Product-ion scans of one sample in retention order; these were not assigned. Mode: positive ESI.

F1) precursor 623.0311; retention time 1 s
125.9924: 5, 287.9514: 5, 289.9457: 8, 331.9554: 15, 333.9507: 5, 351.9602: 10, 393.9699: 24, 395.9626: 5, 413.9778: 16, 415.9720: 14, 455.9843: 20, 457.9821: 6, 475.9950: 23, 477.9903: 39, 540.0074: 100, 541.0064: 12, 558.0176: 35, 623.0325: 87

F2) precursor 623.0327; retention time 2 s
287.9467: 6, 289.9442: 7, 331.9538: 13, 349.9649: 5, 351.9599: 10, 393.9693: 22, 395.9695: 5, 413.9745: 15, 415.9740: 13, 455.9876: 26, 457.9859: 6, 475.9921: 19, 477.9915: 40, 478.9795: 6, 540.0062: 100, 541.0114: 11, 558.0193: 36, 623.0324: 84

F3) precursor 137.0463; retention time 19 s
110.0369: 41, 115.0241: 5, 119.0374: 43, 137.0477: 100

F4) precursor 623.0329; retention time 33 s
269.9401: 5, 289.9454: 6, 290.9291: 5, 331.9549: 12, 351.9576: 8, 353.9572: 7, 393.9700: 23, 413.9771: 17, 415.9718: 12, 455.9869: 21, 457.9822: 7, 475.9930: 25, 477.9903: 42, 478.9905: 6, 540.0050: 100, 541.0082: 13, 558.0196: 33, 623.0304: 91

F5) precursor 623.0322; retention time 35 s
289.9415: 8, 290.9296: 6, 291.9351: 5, 331.9516: 12, 351.9627: 10, 393.9721: 22, 395.9676: 6, 413.9771: 19, 415.9730: 16, 455.9861: 20, 457.9859: 7, 475.9936: 23, 477.9904: 40, 540.0062: 100, 541.0075: 11, 558.0154: 34, 559.0182: 6, 623.0310: 87

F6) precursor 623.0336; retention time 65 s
269.9355: 5, 289.9431: 8, 331.9549: 14, 333.9518: 5, 351.9590: 8, 353.9572: 6, 393.9727: 23, 395.9643: 5, 413.9768: 15, 415.9702: 18, 455.9873: 22, 457.9797: 7, 475.9937: 24, 477.9888: 38, 540.0058: 100, 541.0076: 12, 558.0164: 35, 623.0323: 94

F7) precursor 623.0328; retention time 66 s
269.9362: 6, 287.9506: 8, 289.9429: 7, 290.9270: 8, 331.9521: 12, 351.9583: 11, 353.9518: 6, 393.9701: 25, 413.9748: 16, 415.9727: 15, 455.9858: 23, 457.9836: 8, 475.9935: 28, 477.9911: 43, 540.0070: 100, 541.0073: 14, 558.0170: 37, 623.0328: 88

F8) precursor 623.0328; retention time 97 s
289.9452: 6, 290.9286: 7, 329.9611: 6, 331.9526: 13, 351.9610: 10, 353.9518: 6, 393.9698: 26, 413.9745: 16, 415.9731: 17, 455.9868: 19, 457.9851: 8, 475.9934: 26, 477.9868: 42, 478.9899: 6, 540.0048: 100, 541.0012: 12, 558.0181: 35, 623.0319: 99

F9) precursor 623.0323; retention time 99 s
287.9494: 5, 289.9438: 10, 290.9278: 5, 291.9383: 6, 331.9561: 11, 351.9576: 9, 393.9678: 25, 413.9755: 12, 415.9717: 13, 455.9881: 22, 457.9845: 6, 475.9933: 25, 477.9901: 38, 478.9905: 5, 540.0074: 100, 541.0074: 12, 558.0183: 34, 623.0297: 87

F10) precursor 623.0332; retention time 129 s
287.9482: 5, 289.9456: 10, 331.9516: 11, 333.9482: 5, 351.9584: 10, 353.9558: 7, 373.9656: 5, 393.9701: 24, 413.9781: 16, 415.9720: 19, 455.9906: 21, 457.9837: 7, 475.9937: 23, 477.9871: 42, 540.0062: 100, 541.0145: 15, 558.0144: 35, 623.0312: 95

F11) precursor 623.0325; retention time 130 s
289.9446: 8, 290.9290: 6, 331.9542: 11, 351.9590: 10, 353.9552: 5, 393.9698: 25, 395.9688: 5, 413.9775: 12, 415.9707: 14, 455.9879: 21, 457.9866: 6, 475.9935: 24, 477.9886: 39, 540.0065: 100, 541.0082: 11, 558.0144: 31, 559.0242: 5, 623.0325: 82

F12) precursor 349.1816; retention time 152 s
109.1009: 5, 167.0745: 4, 270.9794: 6, 319.2465: 4, 349.1799: 100

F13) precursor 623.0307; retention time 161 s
287.9459: 5, 289.9427: 6, 331.9538: 14, 351.9548: 7, 373.9645: 6, 393.9710: 22, 413.9763: 17, 415.9740: 13, 455.9867: 21, 457.9772: 6, 475.9934: 19, 477.9877: 32, 478.9805: 6, 540.0072: 100, 541.0142: 11, 558.0166: 28, 559.0159: 5, 623.0335: 83

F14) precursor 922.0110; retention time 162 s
200.0678: 1, 247.9409: 1, 301.0171: 2, 301.0742: 27, 302.0786: 4, 303.0780: 2, 547.3505: 1, 644.0085: 1, 677.9675: 2, 710.1985: 1, 790.0038: 1, 922.0156: 100

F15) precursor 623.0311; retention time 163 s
289.9423: 8, 290.9289: 5, 331.9536: 15, 351.9591: 9, 393.9688: 23, 395.9711: 5, 413.9777: 16, 415.9692: 14, 455.9874: 18, 457.9769: 5, 475.9933: 25, 477.9874: 41, 478.9894: 5, 540.0064: 100, 541.0047: 12, 558.0181: 32, 559.0181: 5, 623.0328: 92

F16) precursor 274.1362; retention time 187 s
99.9878: 62, 129.0552: 59, 160.0772: 62, 163.0313: 56, 168.0941: 100, 170.0400: 66, 190.9413: 56, 196.1144: 58, 205.9713: 61, 214.9409: 73, 217.0451: 58, 222.8864: 58, 236.1821: 68, 251.0018: 70, 251.0730: 77

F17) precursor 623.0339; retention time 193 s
289.9425: 7, 290.9278: 4, 329.9558: 4, 331.9545: 11, 351.9611: 9, 353.9523: 4, 393.9714: 22, 413.9758: 15, 415.9723: 14, 455.9887: 22, 457.9861: 7, 475.9937: 22, 477.9877: 37, 478.9860: 6, 540.0052: 100, 541.0095: 13, 558.0154: 35, 623.0330: 95

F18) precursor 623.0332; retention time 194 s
269.9357: 7, 289.9433: 11, 290.9276: 7, 331.9535: 12, 351.9565: 10, 353.9563: 6, 393.9707: 24, 395.9674: 7, 413.9779: 17, 415.9706: 18, 455.9887: 23, 457.9833: 7, 475.9907: 26, 477.9886: 42, 540.0051: 100, 541.0114: 13, 558.0166: 41, 623.0327: 91

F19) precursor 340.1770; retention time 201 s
133.0777: 26, 158.1192: 100, 185.0832: 31, 189.0391: 20, 200.1655: 60, 217.1302: 23, 220.0996: 20, 230.0933: 26, 323.1311: 30, 331.2134: 28, 337.1667: 20, 338.1846: 23

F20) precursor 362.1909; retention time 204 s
110.0571: 38, 133.0892: 69, 202.1093: 31, 284.0521: 35, 315.1443: 35, 321.1939: 34, 337.2130: 41, 339.2151: 100

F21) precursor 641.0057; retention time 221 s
171.1422: 35, 199.1785: 33, 227.1760: 64, 228.1728: 33, 326.2292: 44, 397.2638: 34, 414.1384: 31, 456.1534: 31, 469.0146: 34, 518.0111: 35, 539.9835: 36, 562.0098: 33, 599.9525: 32, 602.0153: 100

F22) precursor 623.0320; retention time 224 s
289.9399: 5, 291.9402: 6, 311.9472: 6, 329.9588: 5, 331.9547: 11, 351.9621: 9, 353.9560: 7, 393.9702: 25, 413.9770: 14, 415.9739: 14, 455.9873: 18, 457.9872: 8, 475.9939: 24, 477.9897: 39, 540.0068: 100, 541.0118: 13, 558.0165: 34, 623.0317: 87

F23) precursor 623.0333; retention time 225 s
287.9473: 6, 289.9433: 9, 290.9300: 7, 331.9519: 13, 351.9603: 12, 353.9594: 6, 393.9688: 28, 413.9740: 18, 415.9705: 15, 455.9864: 21, 457.9807: 7, 475.9926: 25, 477.9873: 41, 540.0052: 100, 541.0109: 13, 558.0197: 39, 559.0276: 6, 623.0327: 96

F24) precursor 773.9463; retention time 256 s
319.2412: 3, 337.2526: 16, 338.2548: 5, 462.2660: 100, 463.2687: 29, 464.2681: 8, 480.2764: 42, 481.2814: 13, 482.2773: 4, 498.2869: 27, 499.2908: 8, 500.2899: 3, 516.2974: 10, 517.3007: 3

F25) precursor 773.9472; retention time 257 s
319.2389: 3, 337.2521: 16, 338.2540: 4, 462.2664: 100, 463.2687: 28, 464.2658: 9, 480.2769: 43, 481.2810: 13, 482.2791: 4, 498.2880: 28, 499.2921: 8, 500.2858: 2, 516.2973: 11, 517.3038: 3

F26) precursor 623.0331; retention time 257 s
289.9424: 7, 331.9545: 13, 351.9612: 8, 353.9580: 5, 373.9657: 6, 393.9695: 19, 395.9682: 5, 413.9787: 14, 415.9710: 12, 455.9880: 20, 457.9820: 7, 475.9950: 23, 477.9885: 37, 478.9821: 5, 540.0059: 100, 541.0087: 12, 558.0168: 35, 623.0314: 97

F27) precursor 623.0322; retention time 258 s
289.9445: 8, 329.9619: 5, 331.9545: 14, 351.9593: 9, 353.9563: 5, 393.9730: 26, 413.9789: 17, 415.9716: 15, 455.9873: 22, 457.9843: 7, 475.9936: 25, 477.9889: 40, 478.9910: 5, 540.0069: 100, 541.0071: 12, 558.0166: 36, 559.0223: 5, 623.0333: 89

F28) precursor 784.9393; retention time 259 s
337.2475: 18, 338.2571: 8, 413.2599: 11, 462.2657: 98, 463.2680: 30, 464.2761: 10, 480.2765: 34, 481.2737: 8, 484.2557: 8, 498.2451: 7, 498.2891: 22, 499.2932: 7, 502.2570: 13, 516.2900: 9, 520.2695: 34, 538.2820: 100, 539.2895: 35, 540.2706: 9

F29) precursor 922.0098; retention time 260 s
462.2586: 2, 554.2378: 2, 555.2626: 2, 560.2415: 3, 561.2698: 3, 678.0059: 3, 678.1587: 3, 789.9681: 4, 823.2263: 2, 922.0114: 100

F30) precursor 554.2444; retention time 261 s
148.0036: 1, 197.0792: 1, 225.0497: 1, 413.2515: 2, 414.2740: 1, 484.2271: 1, 484.2503: 2, 485.2590: 1, 500.1825: 1, 500.2238: 2, 502.2739: 2, 518.2290: 6, 536.2346: 16, 537.2401: 4, 538.2317: 2, 539.2379: 1, 552.2153: 3, 554.2452: 100

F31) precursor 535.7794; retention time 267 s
148.0050: 100, 227.1362: 12, 319.2451: 11, 337.2557: 39, 359.2367: 15, 377.2349: 11, 395.2484: 31, 396.2715: 13, 413.2718: 66, 462.2673: 64, 463.2696: 38, 464.2762: 11, 465.2705: 11, 484.2479: 61, 485.2452: 17, 502.2493: 70, 503.2555: 13, 520.2714: 56

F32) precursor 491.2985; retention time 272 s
412.2820: 3, 413.2681: 13, 414.2686: 6, 466.2065: 2, 470.2839: 11, 471.2899: 5, 488.2964: 100, 489.3017: 55

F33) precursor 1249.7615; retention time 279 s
464.2819: 100, 465.2837: 25, 466.2849: 9, 467.2739: 3, 482.1804: 4, 482.2935: 73, 483.2968: 24, 484.2911: 9, 500.3052: 45, 501.3090: 12, 502.3056: 4, 981.5891: 5, 982.6098: 3, 999.6004: 56, 1000.6094: 27, 1001.5207: 4, 1001.6082: 15, 1002.6166: 5

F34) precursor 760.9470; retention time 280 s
148.0030: 4, 201.1635: 2, 208.0643: 2, 339.2727: 4, 464.2816: 100, 465.2840: 33, 466.2873: 10, 482.2924: 11, 483.2911: 4, 486.2655: 25, 487.2669: 7, 488.2589: 3, 500.3036: 3, 504.2771: 25, 505.2758: 8, 522.2869: 54, 523.2897: 15, 524.2843: 5

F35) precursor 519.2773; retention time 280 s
126.0214: 5, 148.0036: 59, 161.1323: 6, 163.1482: 5, 175.1500: 5, 201.1636: 8, 208.0618: 8, 215.1803: 6, 339.2650: 9, 340.2667: 4, 464.2797: 54, 465.2851: 18, 466.2797: 7, 486.2621: 100, 487.2709: 11, 502.2295: 34, 503.2270: 9, 504.2760: 20

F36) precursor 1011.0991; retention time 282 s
464.2832: 100, 465.2848: 26, 466.2927: 7, 482.2942: 32, 483.2933: 9, 484.2961: 4, 486.2644: 5, 498.2870: 6, 500.3086: 20, 501.3027: 5, 504.2718: 9, 516.3032: 4, 522.1973: 6, 522.2836: 89, 523.2857: 26, 524.2894: 9, 999.6010: 11, 1000.5894: 4

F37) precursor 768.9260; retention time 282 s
208.0661: 4, 321.2623: 5, 339.2628: 9, 464.1749: 4, 464.2791: 100, 465.2805: 26, 466.2866: 7, 482.2944: 13, 483.3131: 4, 486.2195: 6, 486.2684: 15, 487.2677: 6, 502.2290: 11, 504.2759: 22, 505.2870: 5, 522.2833: 37, 523.2924: 9, 544.2600: 6

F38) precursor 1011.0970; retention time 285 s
397.2695: 4, 464.2821: 80, 465.2858: 22, 466.2835: 8, 482.2109: 3, 482.2933: 34, 483.2940: 13, 484.2957: 3, 500.3016: 77, 501.3044: 23, 502.3138: 7, 504.2751: 7, 522.2858: 100, 523.2899: 32, 524.2904: 11, 999.6069: 12, 1000.6096: 8, 1001.6093: 5

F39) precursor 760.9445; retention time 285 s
339.2667: 5, 397.2707: 11, 398.2697: 3, 464.2823: 100, 465.2828: 33, 466.2898: 8, 482.2880: 18, 483.2993: 6, 486.2605: 9, 487.2686: 3, 500.3000: 14, 501.3050: 3, 504.2778: 27, 505.2765: 9, 522.1427: 3, 522.2866: 82, 523.2883: 25, 524.2844: 7

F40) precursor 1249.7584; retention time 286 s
464.2804: 54, 465.2859: 14, 466.2746: 6, 482.1859: 2, 482.2916: 40, 483.2968: 14, 484.2856: 4, 500.1649: 2, 500.3023: 100, 501.2186: 2, 501.3034: 34, 502.3056: 14, 503.3034: 2, 522.2834: 3, 999.6018: 46, 1000.5999: 30, 1001.6127: 12, 1002.5960: 4

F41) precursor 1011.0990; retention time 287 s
464.2817: 68, 465.2815: 24, 466.2798: 3, 482.2221: 6, 482.2947: 39, 483.2383: 3, 483.2995: 14, 484.2946: 5, 500.3030: 70, 501.3077: 21, 502.3007: 6, 504.2756: 7, 522.2861: 100, 523.2878: 29, 524.2932: 9, 999.5995: 11, 1000.6104: 8, 1001.6125: 4

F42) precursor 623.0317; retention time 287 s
287.9485: 6, 289.9423: 9, 290.9257: 6, 331.9541: 12, 351.9597: 10, 393.9715: 26, 413.9763: 16, 415.9728: 17, 455.9873: 21, 457.9783: 7, 475.9915: 23, 477.9884: 42, 478.9839: 6, 540.0057: 100, 541.0081: 11, 558.0170: 38, 559.0222: 6, 623.0321: 96

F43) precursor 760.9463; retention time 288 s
339.2714: 7, 397.2661: 10, 464.1843: 7, 464.2805: 100, 465.2832: 28, 466.2862: 12, 482.2911: 18, 483.2941: 5, 486.2665: 8, 500.3060: 15, 501.3098: 4, 502.2996: 4, 504.2764: 22, 505.2764: 10, 506.2779: 6, 522.2855: 96, 523.2890: 31, 524.2945: 10

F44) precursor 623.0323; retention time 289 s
269.9388: 5, 274.9304: 4, 289.9447: 7, 291.9376: 5, 331.9509: 12, 351.9608: 10, 353.9532: 6, 393.9696: 24, 413.9773: 15, 415.9724: 13, 455.9896: 20, 457.9859: 6, 475.9944: 27, 477.9885: 35, 540.0060: 100, 541.0108: 10, 558.0170: 31, 623.0309: 83

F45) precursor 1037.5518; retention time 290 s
464.2374: 9, 464.2845: 30, 465.2884: 16, 486.2638: 10, 500.3037: 13, 502.2224: 17, 504.2711: 18, 522.2889: 100, 523.2846: 26, 538.2496: 13, 544.2594: 21, 545.2638: 13, 965.5151: 37, 966.5015: 21, 983.5206: 8, 1019.5319: 12, 1020.5378: 10, 1037.5591: 16

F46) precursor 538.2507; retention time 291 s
148.0034: 6, 185.1243: 1, 213.1662: 1, 383.2645: 2, 459.3130: 4, 480.4839: 1, 487.2507: 2, 502.1610: 3, 502.2386: 12, 503.2299: 5, 504.2633: 2, 520.1312: 2, 520.2382: 19, 521.2142: 4, 521.2495: 5, 522.2445: 2, 523.2425: 3, 538.2510: 100

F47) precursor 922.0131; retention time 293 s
421.2334: 2, 544.2516: 2, 544.2870: 2, 571.2477: 2, 684.1530: 2, 789.9991: 3, 791.0013: 2, 922.0099: 100

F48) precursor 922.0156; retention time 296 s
339.2689: 2, 421.2331: 4, 480.2600: 2, 522.2197: 2, 544.2679: 5, 561.2715: 3, 614.2504: 2, 654.1736: 2, 762.7188: 2, 790.0046: 6, 922.0135: 100

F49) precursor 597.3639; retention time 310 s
113.0953: 9, 133.0983: 5, 145.0981: 7, 147.1147: 5, 161.1291: 6, 173.1311: 7, 227.1608: 6, 235.2065: 5, 239.1821: 5, 241.1947: 7, 285.2209: 5, 349.2844: 11, 367.2383: 9, 367.2976: 100, 368.3024: 27, 385.3067: 24, 386.3148: 5, 555.2562: 5

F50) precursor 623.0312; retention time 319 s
274.9309: 5, 287.9469: 5, 289.9452: 8, 329.9573: 4, 331.9545: 16, 351.9582: 8, 353.9539: 9, 393.9701: 21, 413.9753: 10, 415.9724: 19, 455.9861: 21, 457.9844: 8, 475.9910: 22, 477.9886: 44, 540.0052: 100, 541.0073: 14, 558.0201: 31, 623.0315: 93

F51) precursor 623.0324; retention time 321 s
289.9436: 7, 291.9438: 6, 331.9529: 15, 333.9498: 5, 351.9597: 9, 353.9518: 7, 373.9691: 5, 393.9694: 24, 413.9775: 16, 415.9714: 14, 455.9894: 19, 457.9818: 6, 475.9931: 23, 477.9892: 40, 540.0067: 100, 541.0098: 10, 558.0161: 36, 623.0309: 92

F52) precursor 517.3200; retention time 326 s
147.1199: 7, 149.1286: 6, 163.1477: 5, 175.1456: 9, 184.0737: 100, 201.1631: 9, 213.1660: 5, 215.1757: 11, 229.1943: 6, 241.1970: 6, 255.2129: 6, 365.3187: 10, 383.3284: 15, 384.3375: 8, 401.3405: 9, 462.2743: 6, 463.2905: 20, 464.2932: 14

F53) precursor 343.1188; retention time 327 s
180.0207: 5, 228.0580: 2, 255.0679: 100, 256.0708: 23, 257.0067: 3, 257.0671: 25, 283.0592: 4

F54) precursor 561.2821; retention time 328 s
142.9379: 60, 164.8709: 5, 164.9228: 11, 184.0785: 5, 248.1500: 5, 313.2593: 7, 522.2302: 5, 526.2610: 5, 561.2843: 100

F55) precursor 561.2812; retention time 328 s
107.0857: 3, 121.0682: 4, 142.9385: 45, 144.9333: 3, 146.9788: 3, 160.9538: 3, 203.1784: 3, 228.9818: 3, 255.1689: 3, 359.0188: 3, 365.2935: 3, 390.8421: 4, 439.1852: 3, 441.3340: 5, 441.3660: 3, 522.2194: 5, 561.2830: 100

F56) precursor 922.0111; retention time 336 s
302.3188: 3, 457.2079: 3, 677.9750: 3, 749.1759: 3, 789.9991: 5, 832.8534: 3, 922.0126: 100

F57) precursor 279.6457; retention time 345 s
97.1055: 6, 104.1063: 20, 112.9906: 16, 124.9979: 6, 149.0081: 13, 167.0092: 6, 167.0292: 12, 167.0500: 6, 180.9520: 7, 184.0734: 100, 190.9647: 13, 216.9800: 25, 224.1045: 6, 228.9796: 26, 240.0968: 16, 244.0321: 6, 246.9872: 6, 254.9957: 16

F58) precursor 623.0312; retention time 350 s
287.9503: 6, 289.9375: 6, 311.9485: 6, 329.9605: 6, 331.9523: 17, 351.9553: 8, 373.9707: 5, 393.9681: 24, 413.9774: 18, 415.9713: 15, 455.9854: 21, 457.9865: 7, 475.9921: 26, 477.9871: 39, 540.0056: 96, 541.0147: 12, 558.0169: 30, 623.0305: 100

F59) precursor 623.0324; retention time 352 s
287.9506: 7, 289.9422: 7, 291.9409: 6, 331.9521: 15, 351.9577: 8, 373.9639: 5, 393.9645: 25, 413.9780: 15, 415.9720: 13, 455.9853: 26, 457.9817: 7, 475.9905: 27, 477.9891: 32, 478.9834: 6, 540.0078: 100, 541.0074: 10, 558.0201: 37, 623.0317: 81

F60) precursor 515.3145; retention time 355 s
104.1076: 40, 105.1087: 2, 146.9816: 20, 176.9970: 2, 184.0724: 2, 240.1036: 2, 312.2791: 2, 313.2364: 4, 313.2731: 22, 314.2807: 2, 415.2250: 3, 459.1176: 3, 459.2475: 100, 460.2599: 7, 478.2517: 3, 478.3261: 2

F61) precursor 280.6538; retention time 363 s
104.1057: 19, 131.0042: 9, 149.0155: 18, 154.9353: 6, 167.0226: 12, 184.0737: 100, 185.0731: 7, 190.9645: 19, 198.9674: 10, 216.9800: 25, 225.1066: 7, 228.9796: 38, 240.0325: 8, 240.1085: 6, 246.9952: 8, 258.0400: 11, 273.0100: 7, 278.1779: 7

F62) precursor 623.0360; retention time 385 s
289.9411: 9, 329.9505: 7, 331.9565: 12, 351.9572: 13, 352.9477: 7, 353.9480: 6, 393.9721: 23, 413.9604: 12, 413.9747: 12, 415.9734: 9, 455.9876: 15, 475.9967: 23, 477.9892: 41, 478.9959: 6, 540.0069: 100, 541.0076: 17, 558.0208: 37, 623.0349: 93

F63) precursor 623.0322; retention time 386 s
269.9388: 6, 289.9444: 7, 291.9394: 7, 329.9532: 6, 331.9570: 13, 351.9608: 9, 393.9679: 19, 413.9744: 14, 415.9730: 17, 416.9639: 7, 455.9871: 17, 457.9840: 5, 475.9968: 25, 477.9883: 43, 540.0043: 96, 541.0091: 10, 558.0185: 33, 623.0305: 100

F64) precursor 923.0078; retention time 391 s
134.9929: 10, 245.0668: 8, 301.1428: 100, 302.1459: 26, 319.1389: 7, 446.9195: 12, 589.7679: 7, 790.0020: 8, 923.0139: 43

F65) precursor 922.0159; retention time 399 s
297.2358: 5, 301.1393: 42, 302.1416: 30, 644.0135: 4, 922.0165: 100

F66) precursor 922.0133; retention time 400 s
200.9600: 5, 270.9690: 5, 301.1392: 22, 302.1434: 6, 446.8643: 4, 458.0066: 5, 544.3408: 4, 680.1700: 4, 922.0128: 100

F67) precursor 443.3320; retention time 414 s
133.1064: 6, 191.1504: 5, 278.9386: 7, 339.2180: 6, 443.3340: 100

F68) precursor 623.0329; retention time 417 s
269.9449: 6, 289.9425: 11, 329.9618: 8, 331.9588: 10, 351.9583: 12, 391.9766: 6, 393.9681: 26, 413.9804: 14, 415.9718: 12, 455.9887: 29, 457.9827: 6, 475.9935: 28, 477.9936: 46, 539.8832: 6, 540.0047: 100, 541.0089: 15, 558.0168: 36, 623.0342: 96

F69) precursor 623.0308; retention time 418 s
287.9502: 7, 329.9459: 6, 331.9537: 12, 351.9567: 8, 352.9451: 8, 393.9695: 22, 413.9826: 20, 415.9755: 11, 455.9868: 25, 457.9799: 10, 475.9932: 32, 477.9903: 34, 478.9875: 7, 540.0065: 100, 541.0065: 18, 558.0156: 32, 559.0318: 7, 623.0318: 96

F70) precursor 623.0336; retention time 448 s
125.9899: 8, 331.9495: 12, 351.9606: 11, 352.9468: 7, 391.9641: 7, 393.9715: 28, 395.9674: 7, 413.9760: 20, 415.9702: 17, 455.9860: 17, 456.9920: 7, 475.9923: 26, 477.9880: 48, 540.0052: 100, 541.0082: 10, 558.0154: 44, 559.0333: 7, 623.0312: 85

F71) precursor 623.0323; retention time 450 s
289.9420: 8, 329.9427: 6, 331.9548: 15, 351.9610: 10, 393.9674: 21, 395.9659: 8, 413.9399: 5, 413.9783: 22, 415.9714: 20, 455.9853: 31, 457.9875: 5, 475.9947: 17, 477.9906: 51, 478.9851: 9, 540.0054: 100, 541.0068: 12, 558.0145: 36, 623.0331: 82

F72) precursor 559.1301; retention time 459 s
153.0321: 3, 226.9550: 2, 288.0155: 3, 305.9925: 3, 559.1324: 100

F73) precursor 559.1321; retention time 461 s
149.0231: 2, 150.0308: 2, 175.0029: 2, 184.0807: 2, 216.9227: 2, 223.0553: 1, 327.2164: 1, 559.1331: 100

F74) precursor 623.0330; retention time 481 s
274.9299: 8, 289.9449: 12, 290.9302: 9, 311.9443: 7, 331.9473: 17, 393.9691: 33, 413.9767: 15, 415.9749: 14, 455.9893: 18, 457.9724: 10, 475.9433: 8, 475.9925: 20, 477.9880: 49, 478.9877: 8, 540.0070: 87, 541.0073: 20, 558.0147: 36, 623.0311: 100

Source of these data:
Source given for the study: animalia
MS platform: maXis
Preparation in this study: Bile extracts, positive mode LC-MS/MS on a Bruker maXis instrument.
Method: positive mode LC-MS/MS, maXis
Material: bile
Title: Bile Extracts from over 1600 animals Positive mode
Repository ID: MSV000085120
